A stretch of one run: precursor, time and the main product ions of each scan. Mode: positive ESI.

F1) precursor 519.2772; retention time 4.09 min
Vs [> 60 %]	464.2799, 502.2278
S [25–60 %]	465.2834
M [5–25 %]	503.2315, 339.2669, 215.1793, 466.2825, 126.0218, 321.2570, 208.0637, 483.2567, 504.2294, 201.1622, 340.2692

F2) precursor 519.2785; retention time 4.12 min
Vs [> 60 %]	464.2796
S [25–60 %]	502.2301, 462.2650, 463.2696, 337.2521, 465.2835
M [5–25 %]	339.2663, 126.0213, 503.2335, 208.0637, 338.2546, 227.1440, 319.2394, 466.2835

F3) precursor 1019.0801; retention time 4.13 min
Vs [> 60 %]	464.2805, 500.3013
S [25–60 %]	462.2669, 482.2899, 480.2765, 498.2876, 465.2842
M [5–25 %]	501.3052, 516.2979, 463.2693, 481.2796, 499.2921, 483.2941, 1016.6010

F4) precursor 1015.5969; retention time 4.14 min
Vs [> 60 %]	464.2810, 462.2654
S [25–60 %]	480.2769, 465.2834
M [5–25 %]	482.2925, 463.2681, 498.2872, 500.3015, 337.2517, 481.2797, 466.2834, 516.2983, 483.2953, 499.2903

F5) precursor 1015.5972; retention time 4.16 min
Vs [> 60 %]	464.2807, 462.2657
S [25–60 %]	465.2852, 480.2771
M [5–25 %]	482.2913, 463.2696, 500.3018, 498.2863, 337.2519, 481.2786, 466.2829, 516.2972, 483.2949
W [≤ 5 %]	499.2921

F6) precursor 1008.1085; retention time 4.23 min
Vs [> 60 %]	464.2805, 500.3030
S [25–60 %]	482.2912, 465.2843, 501.3053
M [5–25 %]	522.2852, 466.2843, 483.2971, 498.2881, 462.2655, 480.2765, 502.3047, 999.6037, 467.2820

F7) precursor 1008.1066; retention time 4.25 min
Vs [> 60 %]	464.2814, 500.3026
S [25–60 %]	482.2925, 465.2853
M [5–25 %]	501.3062, 522.2856, 466.2833, 483.2951, 462.2668, 480.2769, 502.3044, 498.2909, 999.6090, 467.2846

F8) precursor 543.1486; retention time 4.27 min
Vs [> 60 %]	367.1158
S [25–60 %]	321.1109
M [5–25 %]	368.1190, 349.1054, 322.1147, 369.1262, 255.0655, 279.0640
W [≤ 5 %]	365.1009, 350.1101, 311.0545, 283.0604, 281.0789, 323.1191

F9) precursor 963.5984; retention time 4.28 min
Vs [> 60 %]	464.2834
S [25–60 %]	465.2847
M [5–25 %]	446.2896, 482.2942, 428.2796, 410.2697, 335.2346, 466.2839, 447.2920, 500.2990
W [≤ 5 %]	500.2692, 483.2997, 411.2610, 353.2441

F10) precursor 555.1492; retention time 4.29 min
Vs [> 60 %]	379.1162
S [25–60 %]	333.1103
M [5–25 %]	380.1206, 334.1184, 381.1302
W [≤ 5 %]	361.1061, 293.0813, 318.0852, 518.2057, 552.3568, 381.0999, 553.3564, 351.1114, 231.0654

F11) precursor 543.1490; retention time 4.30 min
Vs [> 60 %]	367.1153
S [25–60 %]	365.1003, 321.1118, 368.1195
M [5–25 %]	349.1060, 366.1037, 347.0900, 322.1133, 319.0944, 369.1279, 255.0643, 247.0964
W [≤ 5 %]	350.1086, 323.1239

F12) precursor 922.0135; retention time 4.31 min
Vs [> 60 %]	922.0107, 464.2844
M [5–25 %]	465.2856, 466.2813, 482.2914, 403.1652, 500.2987
W [≤ 5 %]	483.2746, 464.2023, 467.2800, 339.2691, 790.0085, 404.1624, 302.1433

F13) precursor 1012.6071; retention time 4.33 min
Vs [> 60 %]	464.2815, 500.3025
S [25–60 %]	482.2925, 465.2847, 501.3054, 462.2665
M [5–25 %]	498.2869, 480.2773, 483.2951, 516.2981, 999.6035, 466.2837, 502.3046, 522.2845

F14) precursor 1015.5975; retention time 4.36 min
Vs [> 60 %]	464.2808, 462.2658
S [25–60 %]	465.2841, 480.2766
M [5–25 %]	482.2902, 500.3033, 463.2710, 498.2863, 466.2819, 337.2519, 481.2807, 516.2996, 483.2965, 501.3059

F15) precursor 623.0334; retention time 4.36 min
Vs [> 60 %]	623.0312, 540.0053
S [25–60 %]	477.9901, 558.0162
M [5–25 %]	393.9695, 475.9934, 455.9884, 413.9757, 415.9727, 331.9521, 541.0090, 351.9594, 289.9444, 457.9839

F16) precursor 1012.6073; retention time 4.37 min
Vs [> 60 %]	464.2811, 500.3033
S [25–60 %]	462.2654, 482.2912, 480.2772, 498.2868, 465.2841, 516.2990
M [5–25 %]	501.3080, 522.2850, 463.2713, 483.2947, 499.2903, 481.2826

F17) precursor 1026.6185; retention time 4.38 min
Vs [> 60 %]	464.2813
S [25–60 %]	465.2847
M [5–25 %]	482.2918, 500.3021, 466.2831, 483.2954, 501.3062
W [≤ 5 %]	339.2679, 484.2942, 502.3021, 467.2830, 522.2873

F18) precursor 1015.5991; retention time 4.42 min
Vs [> 60 %]	464.2809, 462.2659
S [25–60 %]	465.2846, 480.2775
M [5–25 %]	482.2917, 500.3027, 463.2699, 498.2868, 466.2844, 337.2529, 481.2802, 483.2954, 501.3051, 516.2975

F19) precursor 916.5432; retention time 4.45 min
Vs [> 60 %]	464.2822
S [25–60 %]	465.2823
M [5–25 %]	466.2867, 482.2934, 339.2641
W [≤ 5 %]	500.3045, 208.0652, 483.2871, 467.2864, 321.2560, 328.1632, 356.1745, 126.0204, 302.1473

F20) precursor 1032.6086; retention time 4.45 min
Vs [> 60 %]	464.2804
S [25–60 %]	465.2840, 500.3035
M [5–25 %]	462.2656, 482.2901, 466.2815, 480.2773, 483.2906, 463.2694, 501.3055, 498.2851
W [≤ 5 %]	339.2682, 337.2467, 467.2765

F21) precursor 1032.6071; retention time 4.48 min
Vs [> 60 %]	464.2803
S [25–60 %]	465.2853
M [5–25 %]	500.3038, 482.2909, 466.2824, 462.2666, 480.2753, 483.2960, 501.3051, 463.2686
W [≤ 5 %]	484.3003, 467.2793, 498.2802, 502.3019

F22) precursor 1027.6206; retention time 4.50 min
Vs [> 60 %]	464.2807
S [25–60 %]	465.2843
M [5–25 %]	482.2914, 500.3027, 466.2822, 483.2944, 501.3057
W [≤ 5 %]	339.2678, 462.2652, 467.2838, 484.2919, 522.2841, 502.3070, 480.2784

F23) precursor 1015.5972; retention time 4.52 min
Vs [> 60 %]	464.2813
S [25–60 %]	462.2657, 465.2845
M [5–25 %]	482.2914, 480.2761, 500.3017, 463.2697, 498.2872, 466.2809, 337.2510, 481.2797, 483.2956, 501.3058, 516.2975

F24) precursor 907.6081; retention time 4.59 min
Vs [> 60 %]	464.2809
S [25–60 %]	354.2779, 372.2876, 465.2844
M [5–25 %]	482.2921, 408.3080, 500.3019, 355.2805, 337.2518, 373.2896, 466.2837, 390.2982, 483.2961
W [≤ 5 %]	339.2635

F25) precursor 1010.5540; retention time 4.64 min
Vs [> 60 %]	464.2806
S [25–60 %]	465.2845
M [5–25 %]	482.2920, 500.3028, 462.2659, 466.2826
W [≤ 5 %]	339.2669, 483.2983, 480.2776, 501.3064, 522.2836, 498.2874, 337.2538, 467.2828

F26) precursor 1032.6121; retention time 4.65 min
Vs [> 60 %]	464.2807
S [25–60 %]	500.3025, 465.2847, 482.2916
M [5–25 %]	501.3047, 466.2831, 462.2662, 483.2974
W [≤ 5 %]	480.2754, 502.3047, 339.2648, 484.2952, 498.2883, 399.3210

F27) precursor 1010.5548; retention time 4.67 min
Vs [> 60 %]	464.2808
S [25–60 %]	462.2651
M [5–25 %]	465.2862, 482.2906, 500.3020, 480.2749, 498.2872, 522.2873, 337.2497, 466.2763, 501.3098
W [≤ 5 %]	339.2668, 483.2939, 463.2709

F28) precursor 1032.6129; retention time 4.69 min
Vs [> 60 %]	464.2808
S [25–60 %]	465.2844, 500.3021, 482.2918
M [5–25 %]	501.3061, 466.2801, 483.2955, 462.2655
W [≤ 5 %]	480.2795, 339.2654, 502.3024, 463.2717, 484.2922, 498.2886

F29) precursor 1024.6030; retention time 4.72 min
Vs [> 60 %]	464.2809
S [25–60 %]	465.2839
M [5–25 %]	482.2921, 500.3015, 522.2853, 466.2807, 462.2675, 483.2948, 501.3073
W [≤ 5 %]	339.2668, 523.2885, 504.2716, 480.2732, 467.2817

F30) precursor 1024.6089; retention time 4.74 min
Vs [> 60 %]	464.2812, 500.3033
S [25–60 %]	482.2921, 522.2864, 465.2849
M [5–25 %]	501.3064, 498.2893, 462.2666, 480.2773, 483.2977, 523.2925, 516.2979, 466.2801, 527.1571

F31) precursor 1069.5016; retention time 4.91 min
Vs [> 60 %]	355.1523
M [5–25 %]	356.1562, 504.3127, 539.3196, 522.3242, 149.0588, 540.3241, 462.2646, 505.3175
W [≤ 5 %]	480.2783, 357.1633, 353.1335, 295.2386, 523.3256

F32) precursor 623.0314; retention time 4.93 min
Vs [> 60 %]	623.0327, 540.0057
S [25–60 %]	477.9901, 558.0171
M [5–25 %]	393.9685, 475.9936, 455.9858, 413.9776, 541.0082, 415.9709, 331.9517, 351.9595, 289.9445, 478.9892

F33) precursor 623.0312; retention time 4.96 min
Vs [> 60 %]	623.0309, 540.0058
S [25–60 %]	477.9896, 558.0179
M [5–25 %]	475.9941, 393.9701, 455.9854, 413.9779, 415.9697, 331.9541, 541.0081, 351.9615, 457.9830, 289.9419

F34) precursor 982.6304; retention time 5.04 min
Vs [> 60 %]	462.2663
S [25–60 %]	480.2764, 463.2692
M [5–25 %]	498.2858, 337.2524, 413.3040, 481.2802, 464.2747, 369.1324, 478.2972, 431.3128, 516.2964, 499.2916
W [≤ 5 %]	338.2559

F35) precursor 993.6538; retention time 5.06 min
Vs [> 60 %]	315.2683, 297.2566, 413.3052
S [25–60 %]	431.3142, 333.2782
M [5–25 %]	219.1739, 462.2673, 316.2713, 298.2651, 201.1620, 285.2534, 432.3174, 414.3077, 464.2773

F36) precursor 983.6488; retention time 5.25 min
Vs [> 60 %]	463.2857, 481.2968
S [25–60 %]	464.2903, 413.3059
M [5–25 %]	431.3132, 482.3003, 401.3383, 383.3285, 465.2859, 462.2649, 414.3070, 432.3197, 483.2987, 365.3195

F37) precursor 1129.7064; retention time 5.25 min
Vs [> 60 %]	401.3403, 559.3622, 383.3307
S [25–60 %]	577.3727, 481.2954, 463.2819, 560.3627, 402.3437
M [5–25 %]	365.3179, 384.3337, 578.3718, 541.3499, 482.2993, 464.2870

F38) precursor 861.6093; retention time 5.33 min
Vs [> 60 %]	463.2871, 481.2978
S [25–60 %]	464.2919
M [5–25 %]	482.3040, 401.3417, 465.2880, 365.3199, 483.2958, 345.2122
W [≤ 5 %]	383.3315, 462.2642, 227.1933, 309.2690, 291.2637

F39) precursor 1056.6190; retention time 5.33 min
Vs [> 60 %]	459.3429, 539.2997
S [25–60 %]	441.3335, 460.3459, 540.3026
M [5–25 %]	481.2966, 463.2860, 442.3363, 482.2990, 538.2803, 464.2914, 541.3023, 521.2889, 483.2976

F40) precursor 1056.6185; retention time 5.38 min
Vs [> 60 %]	459.3430, 539.2987
S [25–60 %]	441.3319, 460.3463
M [5–25 %]	540.3011, 481.2964, 442.3324, 538.2748, 463.2856, 464.2900, 482.3016, 521.2852, 541.3018, 483.3007

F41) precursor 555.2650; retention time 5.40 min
Vs [> 60 %]	555.2621
M [5–25 %]	141.0203, 537.2558, 119.0848, 476.3105, 538.2618, 171.1139
W [≤ 5 %]	133.1000, 145.1028, 147.1185, 359.2977, 213.1652, 187.1533, 107.0907

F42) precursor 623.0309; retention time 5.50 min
Vs [> 60 %]	540.0045, 623.0328
S [25–60 %]	477.9888, 558.0178
M [5–25 %]	393.9717, 475.9950, 455.9904, 413.9763, 415.9710, 541.0093, 331.9504, 351.9580, 289.9417, 478.9889

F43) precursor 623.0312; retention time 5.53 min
Vs [> 60 %]	623.0305, 540.0056
S [25–60 %]	477.9895, 558.0206
M [5–25 %]	475.9913, 455.9876, 393.9722, 413.9739, 351.9579, 541.0074, 331.9506, 415.9711, 457.9788, 353.9531

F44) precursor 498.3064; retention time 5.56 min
Vs [> 60 %]	326.3036
S [25–60 %]	266.2830, 184.0732
M [5–25 %]	327.3057, 104.1065, 464.2787, 126.0222, 185.0758, 267.2855, 284.2943, 339.2683, 208.0650
W [≤ 5 %]	308.2935, 215.1802

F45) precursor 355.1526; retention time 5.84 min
Vs [> 60 %]	149.0604, 281.0805
M [5–25 %]	282.0790, 177.0518, 150.0654, 253.0793, 281.0272, 299.0875, 114.0658, 121.0638, 355.1532
W [≤ 5 %]	119.0834, 163.1184, 107.0811

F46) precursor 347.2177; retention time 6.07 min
Vs [> 60 %]	347.2184
M [5–25 %]	107.0829, 219.1048, 149.1339, 249.1580, 345.1977, 133.0989, 241.1921, 246.1205, 135.0825, 117.0664, 105.0661, 156.0854, 174.0918

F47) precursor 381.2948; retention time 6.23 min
Vs [> 60 %]	319.0952, 347.0906
S [25–60 %]	379.1150
M [5–25 %]	320.0994, 348.0930
W [≤ 5 %]	321.1027, 379.2810, 349.0953, 264.2685, 379.2495, 227.0321, 105.0323, 305.0816

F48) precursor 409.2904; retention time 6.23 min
Vs [> 60 %]	409.2909
M [5–25 %]	135.1159, 255.2075, 189.1626, 407.2399, 121.1037, 109.1040
W [≤ 5 %]	95.0815, 187.1433, 107.0880, 203.1779, 367.2447, 313.2231, 270.2645

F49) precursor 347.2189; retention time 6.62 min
Vs [> 60 %]	221.1138
M [5–25 %]	347.2206, 222.1161, 117.0683, 105.0702, 145.0965, 169.0990, 345.2411, 175.1512, 219.1368
W [≤ 5 %]	306.2437, 209.1198, 215.0924, 233.1339

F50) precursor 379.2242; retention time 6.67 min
Vs [> 60 %]	360.1724, 175.0705
S [25–60 %]	361.1753, 260.1375
M [5–25 %]	379.2263, 193.0777, 377.2620, 362.1857, 261.1419, 176.0789
W [≤ 5 %]	244.1050, 217.1070, 158.1027, 360.0678

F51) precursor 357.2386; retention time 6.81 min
Vs [> 60 %]	357.2359
M [5–25 %]	119.0863, 131.0855, 143.0871, 355.2807, 187.1457, 175.1481, 159.0757, 106.0535, 121.0790, 161.1369, 147.1192, 121.1012, 165.1330

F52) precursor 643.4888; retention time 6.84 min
Vs [> 60 %]	333.2384
M [5–25 %]	334.2404, 469.3651
W [≤ 5 %]	470.3676, 335.2459, 331.2209, 199.0215, 165.0887, 465.3684

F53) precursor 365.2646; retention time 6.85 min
Vs [> 60 %]	365.2619, 363.2510
S [25–60 %]	279.0656
M [5–25 %]	105.0687, 117.0693, 195.0329, 348.2210
W [≤ 5 %]	280.0668, 119.0891, 203.1397, 349.1721, 172.1107, 121.1043, 228.9954

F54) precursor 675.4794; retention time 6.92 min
Vs [> 60 %]	221.1142
S [25–60 %]	349.2329
M [5–25 %]	261.1455, 220.1420, 222.1175, 347.1960, 350.2369
W [≤ 5 %]	348.2869, 351.2453, 235.1294, 135.0784, 252.1295, 277.1382, 209.1125

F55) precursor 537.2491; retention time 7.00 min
Vs [> 60 %]	537.2490
S [25–60 %]	464.2179
M [5–25 %]	148.0033, 465.2183, 413.2674, 484.2411, 509.2467, 395.2472, 502.2598, 440.2189
W [≤ 5 %]	408.2364, 519.2473, 449.2325, 184.0752

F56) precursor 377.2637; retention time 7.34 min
Vs [> 60 %]	289.1787, 249.1452
M [5–25 %]	377.2625, 248.1749, 290.1789, 250.1542, 375.2190, 237.1398, 107.0475, 137.0494, 259.2025
W [≤ 5 %]	175.0744, 289.1018, 276.2337

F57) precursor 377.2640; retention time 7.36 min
Vs [> 60 %]	249.1446
S [25–60 %]	289.1726
M [5–25 %]	377.2674, 375.2384, 335.1707
W [≤ 5 %]	290.1763, 259.2085, 250.1533, 337.2339, 358.3401, 116.0642, 95.0823, 177.1250, 263.1406

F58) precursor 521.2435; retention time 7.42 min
Vs [> 60 %]	184.0737, 521.2440
S [25–60 %]	140.0685
M [5–25 %]	148.0035, 486.2671, 104.1012, 519.3489, 125.0020, 504.2655, 341.3006, 397.2860, 321.2563, 465.2748, 459.2491

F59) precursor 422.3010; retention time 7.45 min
Vs [> 60 %]	321.1427, 221.0532, 146.9816
M [5–25 %]	322.1436, 203.0428, 422.2986, 141.0875, 378.2277
W [≤ 5 %]	420.2787, 222.0582, 147.9868, 323.1532, 204.0481, 147.1087

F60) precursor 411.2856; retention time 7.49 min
Vs [> 60 %]	411.2883
M [5–25 %]	370.2844, 131.0819, 119.0825, 369.2391, 409.3356, 185.1367, 161.1264, 351.2249, 409.2694, 148.1185, 115.0531, 197.1414, 149.1289

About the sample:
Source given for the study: animalia
Mass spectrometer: maXis
Preparation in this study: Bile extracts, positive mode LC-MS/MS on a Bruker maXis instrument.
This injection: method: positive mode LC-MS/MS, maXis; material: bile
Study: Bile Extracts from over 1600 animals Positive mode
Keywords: Bile Acids, Animals, Bile Salts
